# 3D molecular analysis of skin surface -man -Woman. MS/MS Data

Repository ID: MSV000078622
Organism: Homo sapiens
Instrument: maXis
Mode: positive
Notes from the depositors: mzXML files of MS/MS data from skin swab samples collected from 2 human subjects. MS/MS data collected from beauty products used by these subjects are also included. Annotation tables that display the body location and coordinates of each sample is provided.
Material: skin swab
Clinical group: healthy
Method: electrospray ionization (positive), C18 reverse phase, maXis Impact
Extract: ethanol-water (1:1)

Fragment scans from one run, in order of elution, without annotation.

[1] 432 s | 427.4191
{"mz": [138.1346, 151.0948, 200.0385, 261.9032, 277.2036, 282.9209, 324.3168, 347.3146, 348.3133, 349.3246, 350.2074, 360.9909, 410.3135, 425.3440],
 "h": [17, 23, 12, 13, 12, 13, 12, 100, 21, 14, 12, 12, 12, 15]}

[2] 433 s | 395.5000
{"mz": [157.0852, 195.1161, 265.8660, 275.2722, 277.1804, 291.1292, 302.9254, 334.2951, 348.1772, 358.8053, 373.1784, 377.3606, 392.7199, 393.3077],
 "h": [82, 92, 72, 88, 72, 96, 72, 84, 80, 92, 100, 92, 100, 92]}

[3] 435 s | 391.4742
{"mz": [128.0586, 133.0856, 133.1016, 195.1230, 207.1215, 241.0780, 248.1547, 304.2945, 329.3038, 348.1880, 353.0913, 371.7571, 373.1819, 381.2082],
 "h": [45, 100, 37, 43, 38, 39, 36, 38, 41, 37, 38, 40, 37, 46]}

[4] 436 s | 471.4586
{"mz": [107.0683, 133.0836, 195.1211, 230.8634, 266.1901, 316.9536, 347.3083, 352.1233, 381.3867, 381.7132, 391.3422, 392.3497, 453.3352, 469.3770],
 "h": [9, 15, 29, 8, 8, 8, 11, 8, 9, 9, 100, 27, 9, 9]}

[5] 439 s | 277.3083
{"mz": [149.0188, 216.1114, 217.1012, 275.1200],
 "h": [75, 100, 51, 78]}

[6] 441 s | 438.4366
{"mz": [147.1206, 168.0690, 239.1417, 293.2001, 299.1928, 311.2900, 313.1816, 375.0714, 382.1800, 415.1967, 427.3051, 429.2570, 435.2978, 436.3748],
 "h": [79, 70, 61, 75, 66, 73, 66, 69, 67, 61, 82, 85, 100, 72]}

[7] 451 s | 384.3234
{"mz": [120.9327, 146.0463, 170.1703, 177.1157, 205.0706, 272.0717, 273.0712, 299.1897, 336.1711, 338.3584, 339.2646, 345.2021, 365.2064, 382.2970],
 "h": [88, 53, 53, 66, 88, 72, 60, 60, 67, 76, 66, 59, 62, 100]}

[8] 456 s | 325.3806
{"mz": [112.1173, 129.9279, 139.1093, 141.1633, 156.0919, 175.1434, 219.1707, 251.2366, 260.1323, 266.0124, 267.2698, 285.2756, 304.0420, 323.1771],
 "h": [55, 71, 52, 63, 63, 52, 53, 51, 48, 60, 100, 54, 57, 53]}

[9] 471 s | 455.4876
{"mz": [97.0644, 109.0667, 181.0786, 268.1591, 280.1940, 356.9619, 372.1924, 375.9716, 417.8707, 419.2466, 435.2076, 437.3854, 441.3435, 453.3541],
 "h": [69, 48, 46, 41, 48, 50, 66, 46, 39, 43, 45, 39, 100, 56]}

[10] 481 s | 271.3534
{"mz": [117.0868, 121.1013, 123.1136, 135.0005, 140.1041, 143.9718, 160.1354, 163.1407, 171.1301, 172.1311, 229.1354, 235.2436, 269.1603, 269.2060],
 "h": [88, 82, 94, 76, 78, 84, 96, 74, 90, 86, 100, 88, 88, 82]}

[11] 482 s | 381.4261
{"mz": [113.1396, 159.0998, 187.0037, 202.0000, 205.1798, 233.0726, 235.1015, 292.2348, 294.1121, 315.2240, 323.2172, 365.3302, 379.2430, 379.3050],
 "h": [94, 75, 98, 88, 78, 88, 100, 71, 63, 73, 59, 73, 88, 94]}

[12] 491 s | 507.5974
{"mz": [130.1500, 132.8974, 133.0824, 134.0906, 152.9897, 161.1132, 177.1096, 283.1749, 357.3318, 463.3969, 473.3103, 473.8256, 505.3538, 505.4164],
 "h": [38, 38, 84, 35, 38, 40, 35, 98, 35, 39, 100, 35, 69, 35]}
